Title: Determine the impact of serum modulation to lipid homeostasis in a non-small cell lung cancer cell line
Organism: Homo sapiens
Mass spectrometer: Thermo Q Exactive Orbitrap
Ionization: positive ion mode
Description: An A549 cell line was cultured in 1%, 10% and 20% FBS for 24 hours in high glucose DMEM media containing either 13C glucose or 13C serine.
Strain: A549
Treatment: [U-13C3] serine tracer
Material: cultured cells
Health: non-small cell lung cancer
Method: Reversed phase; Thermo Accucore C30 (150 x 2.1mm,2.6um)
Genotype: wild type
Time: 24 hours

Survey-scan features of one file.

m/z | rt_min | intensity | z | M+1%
357.188 | 2.33 | 3.6e5 | - | -
397.219 | 2.33 | 3.3e5 | - | -
457.240 | 2.33 | 3.2e5 | - | -
441.245 | 2.33 | 3.2e5 | - | -
481.240 | 2.33 | 2.7e5 | - | -
371.204 | 2.33 | 2.6e5 | - | -
395.146 | 2.33 | 2.6e5 | - | -
446.274 | 2.33 | 2.5e5 | - | -
379.209 | 2.33 | 2.3e5 | - | -
239.128 | 2.33 | 2.2e5 | - | -
465.245 | 2.33 | 2.2e5 | - | -
411.235 | 2.33 | 2.1e5 | - | -
420.222 | 2.33 | 2.1e5 | - | -
315.120 | 2.33 | 2.0e5 | - | -
372.238 | 2.33 | 2.0e5 | - | -
471.256 | 2.33 | 1.9e5 | - | -
488.285 | 2.33 | 1.9e5 | - | -
297.110 | 2.33 | 1.9e5 | - | -
474.269 | 2.33 | 1.9e5 | - | -
297.169 | 2.33 | 1.7e5 | - | -
408.222 | 2.33 | 1.7e5 | - | -
243.123 | 2.33 | 1.6e5 | - | -
365.136 | 2.33 | 1.6e5 | - | -
337.141 | 2.33 | 1.6e5 | - | -
326.165 | 2.33 | 1.6e5 | - | -
283.151 | 2.33 | 1.5e5 | - | -
223.133 | 2.33 | 1.5e5 | - | -
499.287 | 2.33 | 1.5e5 | - | -
425.251 | 2.33 | 1.5e5 | - | -
467.204 | 2.33 | 1.4e5 | - | -
555.277 | 2.33 | 1.4e5 | - | -
523.287 | 2.33 | 1.4e5 | - | -
485.272 | 2.33 | 1.4e5 | - | -
255.120 | 2.33 | 1.3e5 | - | -
501.267 | 2.33 | 1.3e5 | - | -
355.210 | 2.33 | 1.3e5 | - | -
406.207 | 2.33 | 1.2e5 | - | -
403.172 | 2.33 | 1.2e5 | - | -
428.264 | 2.33 | 1.1e5 | - | -
537.267 | 2.33 | 1.1e5 | - | -
